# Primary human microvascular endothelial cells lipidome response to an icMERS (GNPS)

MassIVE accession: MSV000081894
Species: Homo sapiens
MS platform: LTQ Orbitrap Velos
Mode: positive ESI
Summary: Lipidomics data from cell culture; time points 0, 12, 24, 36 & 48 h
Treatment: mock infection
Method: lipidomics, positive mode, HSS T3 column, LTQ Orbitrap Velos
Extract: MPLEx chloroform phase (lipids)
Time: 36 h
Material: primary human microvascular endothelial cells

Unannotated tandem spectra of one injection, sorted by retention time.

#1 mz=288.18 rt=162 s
strong (> 15 %): m/z 270.2158 / 271.1869
weak (≤ 15 %): m/z 106.1375 / 225.1940 / 227.2197 / 238.9702 / 242.2186 / 243.2566 / 253.1070

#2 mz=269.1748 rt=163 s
strong (> 15 %): m/z 95.0854 / 109.1012 / 123.1170 / 139.0757 / 151.1484 / 153.0914 / 163.1485 / 165.1641 / 181.1590 / 205.1592 / 209.1540 / 233.1542 / 251.1647 / 269.1753
weak (≤ 15 %): m/z 107.0856 / 121.1014 / 123.0808 / 125.0598 / 135.0808 / 135.1172 / 137.0964 / 137.1328 / 149.0964 / 149.1328 / 167.0705 / 167.1070 / 177.0914 / 177.1642 / 179.1434 / 181.0864 / 187.1485 / 189.1642 / 191.1435 / 195.1020 / 207.1384 / 223.1698

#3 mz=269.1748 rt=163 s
strong (> 15 %): m/z 205.1950 / 209.1804 / 233.1687 / 251.1730
weak (≤ 15 %): m/z 151.1774 / 163.1731 / 165.1817 / 167.1255 / 177.1267 / 179.1831 / 181.1442 / 187.1974 / 189.1962 / 191.1731 / 195.1429 / 207.1566 / 215.1428 / 223.1930 / 251.8288

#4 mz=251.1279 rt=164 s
strong (> 15 %): m/z 149.0599 / 205.1227 / 233.1176
weak (≤ 15 %): m/z 241.9877 / 251.1261

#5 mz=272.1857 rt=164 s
strong (> 15 %): m/z 98.0963 / 116.1075 / 132.1022 / 146.1184 / 169.0859 / 170.0897 / 174.1496 / 195.1383 / 198.0828 / 255.1595 / 272.1863
weak (≤ 15 %): m/z 90.0549 / 109.1016 / 154.0949 / 208.1539 / 221.7896 / 226.1528 / 229.9716 / 244.2911 / 253.2724 / 254.1320

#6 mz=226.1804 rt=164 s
strong (> 15 %): m/z 95.0854 / 107.0855 / 121.1014 / 163.1485 / 173.1327 / 180.1750 / 181.1590 / 198.1857 / 208.1700 / 226.1807
weak (≤ 15 %): m/z 93.0697 / 97.0647 / 97.1011 / 100.0756 / 109.1012 / 110.0965 / 111.0805 / 114.0915 / 123.1170 / 124.1122 / 125.0963 / 128.1073 / 131.0858 / 135.1171 / 138.1280 / 139.1121 / 142.1229 / 147.1171 / 149.1329 / 156.1750 / 190.1593 / 191.1437 / 209.1539

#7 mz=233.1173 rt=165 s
strong (> 15 %): m/z 149.0600 / 205.1229 / 233.1178
weak (≤ 15 %): m/z 121.0286

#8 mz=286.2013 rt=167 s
strong (> 15 %): m/z 240.2134 / 268.1868 / 269.1849
weak (≤ 15 %): m/z 184.1877 / 222.1136 / 226.2239 / 230.1023 / 241.2392 / 250.2226 / 251.1873

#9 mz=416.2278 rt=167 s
strong (> 15 %): m/z 202.1372 / 216.1622
weak (≤ 15 %): m/z 123.1096 / 176.1341 / 228.1038 / 242.1655 / 255.3110 / 284.1856 / 298.1874 / 353.2641 / 371.2303 / 381.2418 / 397.3366 / 398.3608 / 399.2708

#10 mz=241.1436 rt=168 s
strong (> 15 %): m/z 125.0599 / 135.1170 / 139.0756 / 149.1326 / 153.0548 / 165.0912 / 177.1277 / 195.1381 / 205.1227 / 223.1332
weak (≤ 15 %): m/z 93.0699 / 95.0854 / 97.1010 / 107.0855 / 109.1011 / 113.0598 / 121.1012 / 123.0805 / 135.0806 / 137.0962 / 149.0601 / 151.1122 / 151.1481 / 153.0909 / 155.0705 / 159.1170 / 161.1322 / 163.0756 / 163.1118 / 167.0706 / 167.1429 / 179.1432 / 181.0856 / 187.1118 / 209.1175 / 241.1420

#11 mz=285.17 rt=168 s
strong (> 15 %): m/z 151.0757 / 197.0813 / 221.1541 / 239.1647 / 267.1596 / 285.1698
weak (≤ 15 %): m/z 95.0854 / 107.0856 / 109.0650 / 109.1012 / 121.1013 / 123.0805 / 137.0601 / 149.1329 / 151.1484 / 153.0913 / 155.0706 / 161.1329 / 165.0549 / 165.0913 / 169.0862 / 175.1485 / 179.0706 / 179.1071 / 179.1431 / 183.0656 / 183.1022 / 193.0863 / 193.1591 / 203.1435 / 207.1386 / 211.0972 / 211.1696 / 223.1697 / 229.0984 / 249.1491

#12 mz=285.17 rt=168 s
strong (> 15 %): m/z 229.0860 / 239.1756 / 267.1648
weak (≤ 15 %): m/z 151.1436 / 155.1719 / 165.1453 / 169.1198 / 179.1288 / 183.1682 / 193.1315 / 197.0881 / 203.1470 / 205.2342 / 207.1424 / 211.0779 / 221.1671 / 223.2192 / 225.1762 / 231.1661 / 249.1426 / 268.1812

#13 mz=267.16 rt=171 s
strong (> 15 %): m/z 207.2394 / 221.1689 / 249.1451
weak (≤ 15 %): m/z 136.0684 / 139.1600 / 151.1814 / 161.1838 / 165.0941 / 169.2159 / 175.1756 / 183.0948 / 189.2356 / 193.1368 / 197.2546 / 203.1645 / 205.2197 / 209.1176 / 211.1381 / 223.2836 / 225.2573 / 231.2213 / 239.1814

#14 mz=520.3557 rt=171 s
strong (> 15 %): m/z 419.1862 / 475.2409
weak (≤ 15 %): m/z 502.3583 / 503.2903

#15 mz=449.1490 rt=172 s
strong (> 15 %): m/z 260.9925 / 337.0239 / 393.0867 / 449.1488
weak (≤ 15 %): m/z 95.0851 / 109.1013 / 137.0000 / 147.1175 / 155.0106

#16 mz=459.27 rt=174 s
strong (> 15 %): m/z 403.2041 / 459.2668
weak (≤ 15 %): m/z 347.1412

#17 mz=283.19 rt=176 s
strong (> 15 %): m/z 109.1012 / 123.1169 / 133.0862 / 137.1326 / 153.0912 / 165.1639 / 167.0705 / 167.1068 / 177.1640 / 179.1797 / 181.1221 / 219.1744 / 223.1695 / 237.1483 / 247.1697 / 265.1802 / 283.1897
weak (≤ 15 %): m/z 95.0852 / 107.0855 / 121.1013 / 123.0803 / 125.0597 / 135.0808 / 135.1167 / 137.0965 / 139.0755 / 149.1326 / 181.0871 / 193.1592 / 199.1076 / 205.1591 / 209.1542 / 237.1848 / 239.1760 / 265.1444 / 265.2166

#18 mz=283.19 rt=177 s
strong (> 15 %): m/z 237.2072 / 247.1787 / 265.2254
weak (≤ 15 %): m/z 89.0750 / 123.1516 / 133.1008 / 137.1224 / 149.1549 / 165.1522 / 167.0974 / 169.1139 / 177.1362 / 179.1562 / 181.1429 / 185.1836 / 191.1583 / 193.2367 / 195.1007 / 201.1746 / 205.1826 / 209.2355 / 219.2381 / 221.2418 / 223.2060 / 225.1404 / 229.2529 / 239.2520 / 241.1958

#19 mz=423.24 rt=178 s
strong (> 15 %): m/z 405.2971 / 406.2388
weak (≤ 15 %): m/z 123.0681 / 137.0679 / 151.0683 / 199.0001 / 237.1528 / 267.2116 / 293.0490 / 309.2211 / 311.0284 / 321.2308 / 323.3096 / 335.2452 / 349.2906 / 359.3929 / 363.3301 / 365.3790 / 367.2377 / 377.2656 / 378.3917 / 379.3776 / 387.3133 / 395.3336 / 415.3670

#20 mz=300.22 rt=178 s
strong (> 15 %): m/z 255.1380 / 282.1874 / 283.1689
weak (≤ 15 %): m/z 171.2150 / 198.2443 / 200.1208 / 224.9923 / 225.9165 / 240.0881 / 254.2514 / 256.2401 / 264.2995 / 265.1693 / 268.2294

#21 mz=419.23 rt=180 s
strong (> 15 %): m/z 251.0469 / 307.1096 / 363.1725
weak (≤ 15 %): m/z 419.2329

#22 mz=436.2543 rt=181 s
strong (> 15 %): m/z 97.0625 / 99.0533 / 112.9798 / 157.0506 / 379.1372 / 380.1882 / 391.3619 / 401.2253 / 418.3322 / 419.2222 / 428.0311
weak (≤ 15 %): m/z 95.0978 / 101.1172 / 109.1266 / 111.0546 / 115.0937 / 123.1034 / 125.1563 / 133.1075 / 139.1492 / 141.1318 / 171.0820 / 177.1013 / 215.2188 / 229.2205 / 239.2158 / 240.2112 / 306.2094 / 324.1157 / 372.1652 / 376.1490 / 385.2918 / 390.4079 / 400.3705 / 417.4137 / 427.1613

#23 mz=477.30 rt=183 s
strong (> 15 %): m/z 420.3241 / 421.2548
weak (≤ 15 %): m/z 341.3356 / 364.2448 / 365.2157 / 419.4853 / 459.4191 / 460.3194 / 468.8681

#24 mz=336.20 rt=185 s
strong (> 15 %): m/z 97.1219 / 101.0916 / 115.0433 / 123.1370 / 318.2423 / 319.1798
weak (≤ 15 %): m/z 99.1302 / 109.0938 / 113.0926 / 131.1540 / 136.0998 / 137.1200 / 138.1178 / 141.0509 / 157.1613 / 169.0829 / 174.1501 / 179.1133 / 181.1175 / 201.0783 / 206.1475 / 210.1420 / 215.2742 / 222.2172 / 235.1992 / 243.1752 / 251.1592 / 252.1810 / 261.1872 / 276.2047 / 285.0960 / 290.2688 / 291.2097 / 301.1796 / 304.0838 / 308.2101

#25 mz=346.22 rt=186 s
strong (> 15 %): m/z 328.3261 / 329.2139 / 338.3114
weak (≤ 15 %): m/z 97.1010 / 99.0278 / 101.1329 / 111.0915 / 113.1255 / 123.0948 / 157.1475 / 171.1439 / 183.1683 / 216.1609 / 219.2276 / 271.0193 / 283.1840 / 295.2396 / 301.1261 / 311.2124

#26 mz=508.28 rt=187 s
strong (> 15 %): m/z 123.0667 / 157.0826 / 378.0894 / 457.2400 / 463.3516 / 473.3936 / 489.7055 / 490.5251 / 491.3118 / 499.2222 / 499.9289
weak (≤ 15 %): m/z 99.1373 / 109.1489 / 111.1198 / 113.1148 / 115.0211 / 131.0448 / 137.1818 / 141.0816 / 165.0765 / 171.1359 / 215.0590 / 273.1024 / 283.2252 / 320.2571 / 367.2720 / 420.2234 / 427.2548 / 435.4471 / 441.5089 / 445.2046 / 448.2539 / 462.3596 / 472.5747 / 488.8223 / 496.7881

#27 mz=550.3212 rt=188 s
strong (> 15 %): m/z 123.0824 / 157.0466 / 420.2419 / 505.2834 / 515.2689 / 531.6702 / 532.5574 / 533.2701 / 541.7651
weak (≤ 15 %): m/z 137.0133 / 139.0719 / 153.0586 / 155.1272 / 169.1293 / 181.1108 / 194.8425 / 215.0820 / 227.1671 / 229.2399 / 232.1961 / 276.1986 / 306.2216 / 343.1740 / 362.1127 / 377.1395 / 462.4167 / 475.3011 / 476.3865 / 483.3408 / 487.3778 / 490.3578 / 494.3174 / 497.1402 / 499.3123 / 504.3532 / 514.4273

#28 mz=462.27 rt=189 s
strong (> 15 %): m/z 332.2160 / 395.1583 / 417.2508 / 427.2031 / 445.2133 / 453.6985
weak (≤ 15 %): m/z 97.1251 / 99.0399 / 101.0433 / 111.0599 / 113.0432 / 115.1291 / 123.0517 / 125.1495 / 137.0682 / 139.1413 / 141.1000 / 153.1193 / 157.0164 / 169.0552 / 171.0881 / 183.1171 / 211.0695 / 215.0990 / 243.0812 / 257.2704 / 276.2259 / 374.2015 / 381.2845 / 385.2241 / 387.2095 / 399.2504 / 409.2589 / 411.1923 / 416.2832 / 443.4154

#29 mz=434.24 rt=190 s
strong (> 15 %): m/z 99.0893 / 304.1594 / 399.2297 / 416.3539 / 417.2365
weak (≤ 15 %): m/z 95.0480 / 101.1374 / 111.1038 / 113.0551 / 115.0438 / 123.1310 / 125.0129 / 137.1249 / 139.1383 / 141.0684 / 153.1009 / 155.0945 / 157.0477 / 169.0928 / 171.0555 / 181.1722 / 195.1746 / 343.0577 / 346.3278 / 357.2684 / 359.0220 / 370.3799 / 371.2580 / 374.2315 / 383.3550 / 389.2864 / 398.4007 / 404.1676 / 412.7954 / 425.1538 / 426.1470

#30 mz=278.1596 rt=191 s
strong (> 15 %): m/z 101.0808 / 115.1323 / 125.1283 / 143.0834 / 187.1252 / 204.2125 / 215.1357 / 243.0674 / 260.1599 / 261.1388
weak (≤ 15 %): m/z 103.0997 / 111.1428 / 132.0186 / 155.0567 / 157.1643 / 164.1829 / 165.1636 / 168.0705 / 169.2039 / 171.2192 / 173.1776 / 177.1960 / 178.1300 / 179.1494 / 185.2146 / 197.1365 / 201.2069 / 203.2191 / 210.2079 / 218.1078 / 222.1241 / 227.2893 / 236.2164 / 241.7272 / 262.0578

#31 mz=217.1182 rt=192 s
strong (> 15 %): m/z 83.0687 / 98.0547 / 113.0974 / 138.1270 / 155.0872 / 156.0883 / 172.1040 / 187.1031 / 199.1213
weak (≤ 15 %): m/z 55.0425 / 58.9614 / 96.0933 / 97.0980 / 99.1132 / 111.0843 / 114.1474 / 123.1492 / 125.0568 / 127.1336 / 153.1155 / 154.0807 / 169.9937 / 173.1566 / 175.1465 / 183.0279 / 189.2370 / 200.1018

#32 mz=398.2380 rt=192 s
strong (> 15 %): m/z 160.1236 / 329.2477 / 335.2690 / 353.2722 / 363.1921 / 380.2166 / 381.2190 / 389.9921
weak (≤ 15 %): m/z 97.1197 / 99.0819 / 101.0759 / 111.0515 / 113.0673 / 115.0950 / 123.1380 / 125.0595 / 131.0960 / 155.2015 / 169.1466 / 198.2118 / 224.1750 / 255.1873 / 265.2618 / 267.2314 / 293.1977 / 295.3087 / 310.3696 / 321.2404 / 338.2496 / 345.3094 / 354.3375 / 355.2765 / 362.3773 / 366.1245 / 367.3855 / 389.1055

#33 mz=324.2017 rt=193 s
strong (> 15 %): m/z 278.1095 / 279.1434 / 289.0860 / 306.1291 / 307.1548 / 316.1618
weak (≤ 15 %): m/z 109.1370 / 123.0578 / 125.1415 / 137.0706 / 138.1087 / 149.1358 / 157.1566 / 169.1749 / 178.1077 / 192.2060 / 195.1330 / 197.1221 / 222.2624 / 240.1436 / 242.2025 / 248.2880 / 261.0657 / 264.1986 / 266.2365 / 280.1865 / 282.2495 / 288.2305 / 292.1769 / 296.1865 / 304.3251

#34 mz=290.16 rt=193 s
strong (> 15 %): m/z 127.0755 / 167.1070 / 169.0862 / 227.1284
weak (≤ 15 %): m/z 101.0597 / 106.0863 / 107.0895 / 109.0649 / 111.0440 / 113.0597 / 121.1014 / 123.0806 / 123.1169 / 139.1121 / 149.0600 / 150.0635 / 157.1226 / 181.1228 / 185.1174 / 191.1070 / 209.1176 / 219.1022 / 228.2045 / 237.1125 / 255.1237 / 273.1335 / 290.1618

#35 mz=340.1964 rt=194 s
strong (> 15 %): m/z 248.2304 / 265.3239 / 266.2734 / 295.2617 / 322.2288 / 323.1853
weak (≤ 15 %): m/z 83.1057 / 95.1226 / 97.1154 / 109.1187 / 110.1237 / 122.1475 / 123.1155 / 124.1577 / 135.1083 / 136.1739 / 140.0745 / 149.1383 / 163.1230 / 165.1553 / 177.1792 / 181.2200 / 195.1884 / 221.1857 / 243.2956 / 252.2311 / 267.1468 / 280.3236 / 294.2930 / 296.2842 / 304.2804 / 305.3680 / 308.2969 / 309.2921 / 312.1680 / 318.3748

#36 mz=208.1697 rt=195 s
strong (> 15 %): m/z 124.1121 / 126.0914 / 132.1020 / 180.1748
weak (≤ 15 %): m/z 93.0697 / 95.0854 / 96.0806 / 97.1011 / 98.0962 / 107.0854 / 110.0964 / 121.1012 / 135.1169 / 138.1278 / 146.1176 / 163.1483 / 173.1329 / 190.1219 / 190.1589

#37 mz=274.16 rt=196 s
strong (> 15 %): m/z 101.0594 / 111.0804 / 113.0596 / 169.1223 / 193.1223 / 211.1328 / 221.1173 / 239.1280 / 257.1383
weak (≤ 15 %): m/z 109.0646 / 111.0440 / 147.1164 / 151.1121 / 159.0811 / 165.1274 / 175.1116 / 183.0997 / 183.1380 / 203.1063

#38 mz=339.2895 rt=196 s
strong (> 15 %): m/z 339.2896
weak (≤ 15 %): m/z 93.0697 / 95.0854 / 97.0647 / 97.1010 / 101.0601 / 107.0855 / 109.1012 / 111.0805 / 111.1169 / 113.0960 / 115.0754 / 121.1013 / 123.0805 / 123.1170 / 125.0962 / 125.1327 / 127.1119 / 135.1170 / 137.1326 / 139.1120 / 149.1327 / 151.1486 / 153.1277 / 163.1484 / 165.1641 / 167.1432 / 177.1639 / 181.1586 / 191.1798 / 205.1949 / 247.2424 / 265.2528 / 293.2853 / 321.2442 / 321.2794

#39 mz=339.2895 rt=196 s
strong (> 15 %): m/z 81.1012 / 95.1107 / 97.1103 / 109.1176 / 121.1000 / 135.1231 / 149.1124 / 265.2930 / 321.2929
weak (≤ 15 %): m/z 93.1308 / 107.0971 / 111.0926 / 123.1189 / 137.1222 / 139.1765 / 151.1183 / 157.1573 / 163.1400 / 165.2150 / 167.1638 / 169.2164 / 177.1815 / 181.1313 / 183.2322 / 191.1925 / 199.2222 / 205.2429 / 209.1610 / 251.1873 / 275.3354 / 279.2994 / 285.3554 / 293.2416 / 297.3357 / 303.2604 / 307.3613

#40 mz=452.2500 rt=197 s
strong (> 15 %): m/z 407.3569 / 416.4489 / 417.2706 / 433.3889 / 434.3822 / 435.3006 / 443.6786
weak (≤ 15 %): m/z 99.0852 / 101.0560 / 113.1113 / 115.0758 / 123.1368 / 125.1111 / 127.1500 / 137.1523 / 139.0874 / 141.1309 / 155.1307 / 157.0632 / 165.1003 / 195.2363 / 215.1489 / 226.2310 / 227.2451 / 236.1602 / 253.3128 / 322.3331 / 371.3340 / 378.4497 / 389.3385 / 392.1602 / 399.3604 / 401.3510 / 406.4053 / 415.4317 / 420.3111
